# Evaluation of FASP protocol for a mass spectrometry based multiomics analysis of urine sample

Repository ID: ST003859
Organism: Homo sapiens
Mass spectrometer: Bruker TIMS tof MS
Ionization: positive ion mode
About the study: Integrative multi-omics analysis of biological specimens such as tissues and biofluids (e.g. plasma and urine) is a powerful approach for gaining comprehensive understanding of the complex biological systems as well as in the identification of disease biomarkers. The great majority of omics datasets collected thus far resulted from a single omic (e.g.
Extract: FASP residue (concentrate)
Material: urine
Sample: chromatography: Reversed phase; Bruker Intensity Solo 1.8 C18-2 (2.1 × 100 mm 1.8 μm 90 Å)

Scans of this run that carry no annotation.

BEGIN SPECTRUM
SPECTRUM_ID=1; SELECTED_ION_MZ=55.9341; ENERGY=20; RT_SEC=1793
m/z            интенсивность
=============================
55.9347        100
44.2844        14
END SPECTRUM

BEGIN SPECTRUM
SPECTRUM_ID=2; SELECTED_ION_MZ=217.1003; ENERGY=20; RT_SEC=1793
m/z            интенсивность
=============================
190.9594       45
180.1018       22
118.9393       47
114.9838       29
92.1280        10
77.0929        10
68.9764        11
56.9407        100
END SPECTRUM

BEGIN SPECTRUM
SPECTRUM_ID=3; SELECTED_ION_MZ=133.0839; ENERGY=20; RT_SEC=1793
m/z            интенсивность
=============================
119.7946       31
114.6709       31
60.8837        31
45.0385        100
END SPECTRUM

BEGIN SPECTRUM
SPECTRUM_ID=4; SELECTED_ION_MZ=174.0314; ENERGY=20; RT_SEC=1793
m/z            интенсивность
=============================
151.9282       25
112.1535       25
59.0495        100
47.0111        25
END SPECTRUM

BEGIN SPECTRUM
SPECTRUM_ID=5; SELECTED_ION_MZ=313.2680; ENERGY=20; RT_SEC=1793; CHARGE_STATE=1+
m/z            интенсивность
=============================
226.9651       61
171.8075       15
103.1248       16
55.0539        100
END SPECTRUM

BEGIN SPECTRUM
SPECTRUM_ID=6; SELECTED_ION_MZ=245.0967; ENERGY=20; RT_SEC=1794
m/z            интенсивность
=============================
175.1424       80
86.1196        18
86.0846        18
58.9964        18
57.0700        100
END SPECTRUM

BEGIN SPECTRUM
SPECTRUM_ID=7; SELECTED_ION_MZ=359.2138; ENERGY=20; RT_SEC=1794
m/z            интенсивность
=============================
359.2173       61
355.2982       13
257.9999       13
252.8704       100
188.9474       13
166.9292       81
116.0058       46
END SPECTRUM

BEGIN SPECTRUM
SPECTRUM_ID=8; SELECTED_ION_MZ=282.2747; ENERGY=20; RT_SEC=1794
m/z            интенсивность
=============================
226.9075       15
161.9907       25
150.9379       6
71.0836        32
45.0325        39
43.0534        100
END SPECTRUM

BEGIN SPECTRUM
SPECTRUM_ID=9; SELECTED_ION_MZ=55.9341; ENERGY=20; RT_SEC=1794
m/z            интенсивность
=============================
55.9356        100
47.9022        16
END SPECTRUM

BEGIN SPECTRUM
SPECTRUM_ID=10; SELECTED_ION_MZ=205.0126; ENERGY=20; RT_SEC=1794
m/z            интенсивность
=============================
192.0843       26
147.0130       26
106.9033       26
75.9490        26
59.0496        26
56.9428        100
END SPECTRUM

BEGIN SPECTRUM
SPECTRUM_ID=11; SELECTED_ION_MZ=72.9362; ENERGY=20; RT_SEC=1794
m/z            интенсивность
=============================
68.2071        20
65.1629        20
55.9344        64
45.0333        100
END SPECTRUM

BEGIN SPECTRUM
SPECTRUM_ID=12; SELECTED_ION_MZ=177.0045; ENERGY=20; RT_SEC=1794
m/z            интенсивность
=============================
121.1281       15
104.7818       15
82.2749        15
72.9346        100
72.8688        15
56.9334        25
53.9299        15
53.2029        15
41.7306        15
END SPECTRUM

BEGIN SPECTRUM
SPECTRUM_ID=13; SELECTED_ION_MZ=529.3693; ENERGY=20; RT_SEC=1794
m/z            интенсивность
=============================
404.2552       35
350.9271       10
323.8552       59
312.6878       10
157.8628       10
155.0574       10
121.0626       73
45.0334        100
END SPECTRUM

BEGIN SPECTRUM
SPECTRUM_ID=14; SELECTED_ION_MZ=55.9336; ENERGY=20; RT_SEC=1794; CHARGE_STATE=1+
m/z            интенсивность
=============================
55.9349        100
46.5982        24
END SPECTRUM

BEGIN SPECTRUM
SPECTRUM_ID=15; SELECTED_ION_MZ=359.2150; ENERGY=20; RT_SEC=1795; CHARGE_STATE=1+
m/z            интенсивность
=============================
260.8988       54
189.7865       17
171.0995       17
161.1440       17
61.0398        100
55.0539        100
END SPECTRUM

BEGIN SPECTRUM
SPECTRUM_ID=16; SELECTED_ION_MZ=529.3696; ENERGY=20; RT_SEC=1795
m/z            интенсивность
=============================
529.3737       20
439.1909       7
416.2249       7
415.7313       7
390.9179       7
292.8089       7
290.1095       7
286.7303       7
210.9504       7
193.7915       7
57.0689        100
45.0323        7
END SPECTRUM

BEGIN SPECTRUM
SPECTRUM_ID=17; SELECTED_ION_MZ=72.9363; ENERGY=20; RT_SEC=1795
m/z            интенсивность
=============================
55.9345        100
47.4204        16
47.0316        16
42.5283        16
END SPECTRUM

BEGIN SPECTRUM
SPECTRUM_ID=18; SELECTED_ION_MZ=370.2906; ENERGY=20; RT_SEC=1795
m/z            интенсивность
=============================
354.8066       6
342.0335       6
338.8782       6
312.8710       10
261.2618       6
246.8336       6
228.1357       19
161.1282       19
94.9906        6
62.0429        25
61.0392        41
45.0333        100
40.9957        6
END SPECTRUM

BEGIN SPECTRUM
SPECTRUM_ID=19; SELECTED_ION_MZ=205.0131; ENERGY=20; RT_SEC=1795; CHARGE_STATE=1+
m/z            интенсивность
=============================
179.9908       100
170.7707       100
162.5897       100
132.3940       100
70.2655        100
END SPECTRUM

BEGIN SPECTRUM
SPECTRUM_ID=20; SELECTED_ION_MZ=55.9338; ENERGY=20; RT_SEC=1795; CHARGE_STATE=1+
m/z            интенсивность
=============================
55.9344        100
END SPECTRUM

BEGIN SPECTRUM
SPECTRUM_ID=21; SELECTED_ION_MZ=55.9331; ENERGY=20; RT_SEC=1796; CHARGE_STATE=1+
m/z            интенсивность
=============================
55.9344        100
END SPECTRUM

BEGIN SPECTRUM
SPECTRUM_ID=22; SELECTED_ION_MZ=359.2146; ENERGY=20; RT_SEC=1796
m/z            интенсивность
=============================
359.2171       68
343.2671       20
329.7970       20
278.1721       20
232.2448       20
206.8651       66
174.9760       20
113.9013       20
111.1157       100
44.9564        20
END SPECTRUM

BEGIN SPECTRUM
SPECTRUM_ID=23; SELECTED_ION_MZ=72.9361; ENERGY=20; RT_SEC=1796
m/z            интенсивность
=============================
55.9355        100
47.7642        15
END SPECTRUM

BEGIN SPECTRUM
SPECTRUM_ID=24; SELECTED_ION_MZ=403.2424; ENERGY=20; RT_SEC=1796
m/z            интенсивность
=============================
370.1447       26
328.9324       100
88.9072        26
54.1888        26
END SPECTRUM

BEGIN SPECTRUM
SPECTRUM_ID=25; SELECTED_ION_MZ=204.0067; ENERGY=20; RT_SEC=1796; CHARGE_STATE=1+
m/z            интенсивность
=============================
138.3390       48
137.9507       98
114.9854       93
82.1852        20
75.2998        20
66.7662        20
56.9417        100
50.4715        20
46.8302        20
END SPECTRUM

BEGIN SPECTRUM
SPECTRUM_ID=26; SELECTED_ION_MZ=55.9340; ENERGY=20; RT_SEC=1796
m/z            интенсивность
=============================
55.9351        100
50.2528        7
43.0960        7
END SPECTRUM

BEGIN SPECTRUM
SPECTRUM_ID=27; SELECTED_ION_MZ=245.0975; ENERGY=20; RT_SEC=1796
m/z            интенсивность
=============================
241.9050       100
205.0524       100
181.1989       100
136.1805       100
54.2050        100
47.7023        100
END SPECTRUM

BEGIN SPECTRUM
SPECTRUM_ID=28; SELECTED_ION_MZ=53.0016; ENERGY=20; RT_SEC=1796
m/z            интенсивность
=============================
53.0013        100
46.2897        12
45.8353        12
END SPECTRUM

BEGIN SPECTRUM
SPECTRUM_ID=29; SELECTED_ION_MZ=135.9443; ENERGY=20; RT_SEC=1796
m/z            интенсивность
=============================
124.3371       12
120.2992       12
91.3993        12
85.6739        12
72.0207        12
55.9341        100
44.9900        74
END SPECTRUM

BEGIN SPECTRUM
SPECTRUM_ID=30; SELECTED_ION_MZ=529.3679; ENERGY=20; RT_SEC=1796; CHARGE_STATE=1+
m/z            интенсивность
=============================
470.2896       24
451.8774       100
440.9580       86
378.1952       24
252.1388       24
END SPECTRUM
